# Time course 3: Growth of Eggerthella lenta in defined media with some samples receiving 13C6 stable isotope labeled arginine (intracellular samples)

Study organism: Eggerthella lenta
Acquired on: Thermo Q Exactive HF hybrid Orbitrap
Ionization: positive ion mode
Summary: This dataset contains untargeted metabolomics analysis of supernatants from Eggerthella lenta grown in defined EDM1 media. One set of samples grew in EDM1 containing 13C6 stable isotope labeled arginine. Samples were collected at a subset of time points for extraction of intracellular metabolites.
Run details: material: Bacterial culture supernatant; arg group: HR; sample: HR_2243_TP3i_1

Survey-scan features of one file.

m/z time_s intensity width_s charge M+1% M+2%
165.139 299 4.2e4 24 - - -
198.174 299 5.3e4 4 - - -
676.019 299 5.1e4 5 - - -
344.299 300 5.6e4 6 - - -
649.602 301 6.5e4 8 - - -
540.331 301 4.5e4 10 - - -
214.053 301 7.6e4 12 - - -
198.177 302 3.0e5 33 - - -
196.160 302 2.5e5 49 - - -
182.978 302 2.3e5 23 - - -
60.081 302 1.8e5 4 - - -
214.064 302 1.3e5 4 - - -
60.057 302 1.1e5 5 - - -
214.123 302 6.8e4 7 - - -
80.050 302 5.1e4 16 - - -
181.134 302 5.0e4 35 - - -
316.797 302 4.1e4 10 - - -
91.113 303 1.7e5 4 - - -
61.011 303 1.4e5 3 - - -
214.119 303 8.9e4 7 - - -
583.377 303 5.6e4 18 - - -
90.041 303 4.5e4 3 - - -
196.180 303 2.2e5 39 - - -
215.105 303 1.2e5 14 - - -
198.196 303 9.9e4 4 - - -
196.188 303 8.0e4 7 - - -
231.130 303 6.9e4 3 - - -
584.357 303 6.3e4 14 - - -
183.001 303 5.9e4 15 - - -
300.202 303 5.0e4 8 - - -
318.793 304 1.9e5 67 - - -
202.123 304 1.8e5 341 - - -
97.514 304 1.4e5 40 - - -
214.977 304 8.2e4 6 - - -
562.344 304 7.5e4 11 - - -
239.149 304 5.5e4 35 - - -
141.103 304 5.4e4 6 - - -
260.151 304 5.3e4 47 - - -
338.052 304 4.4e4 3 - - -
126.103 304 4.3e4 12 - - -
163.991 304 1.2e5 40 - - -
218.175 304 8.7e4 4 - - -
93.074 304 8.2e4 72 - - -
606.370 304 5.9e4 15 - - -
214.138 304 5.9e4 5 - - -
226.144 304 5.8e4 3 - - -
143.118 304 5.6e4 72 - - -
180.150 304 5.1e4 4 - - -
195.994 304 5.0e4 65 - - -
218.154 304 4.9e4 10 - - -
171.113 304 4.4e4 5 - - -
143.959 305 4.9e5 19 - - -
134.111 305 4.1e5 4 - - -
214.031 305 3.2e5 12 - - -
111.092 305 2.3e5 72 - - -
182.995 305 1.9e5 20 - - -
334.223 305 1.6e5 3 - - -
130.098 305 1.6e5 5 - - -
146.027 305 1.1e5 45 - - -
97.076 305 7.7e4 42 - - -
140.967 305 5.4e4 7 - - -
60.045 305 6.8e5 84 - - -
60.058 305 9.3e4 4 - - -
109.023 305 6.7e4 23 - - -
345.895 305 4.8e4 3 - - -
145.979 305 4.7e4 12 - - -
208.170 305 4.7e4 10 - - -
92.037 306 2.5e5 8 - - -
110.522 306 9.4e4 21 - - -
99.014 307 1.5e5 5 - - -
235.145 307 9.5e4 5 - - -
94.065 307 5.1e4 16 - - -
226.192 307 4.8e4 8 - - -
178.160 307 4.2e4 35 - - -
711.039 307 4.1e4 7 - - -
89.507 307 2.8e5 44 - - -
127.098 307 2.0e5 4 - - -
74.094 307 6.6e4 7 - - -
198.174 307 5.2e4 5 - - -
68.994 307 4.9e4 9 - - -
98.097 308 1.4e5 30 - - -
233.122 308 7.1e4 60 - - -
277.860 308 6.4e4 55 - - -
195.186 308 4.7e4 27 - - -
117.102 309 1.1e5 43 - - -
87.004 309 9.9e4 39 - - -
84.045 309 7.9e4 22 - - -
209.092 309 6.2e4 59 - - -
106.050 309 5.6e4 15 - - -
122.964 309 5.3e4 46 - - -
213.868 309 5.3e4 8 - - -
650.397 309 5.0e4 12 - - -
151.087 309 4.4e4 13 - - -
85.076 310 7.4e5 2 1 11 -
77.999 310 8.6e4 32 - - -
273.106 310 8.2e4 5 - - -
119.086 310 7.5e4 18 - - -
219.048 310 6.1e4 47 - - -
129.066 310 4.4e4 44 - - -
179.064 310 4.2e4 11 - - -
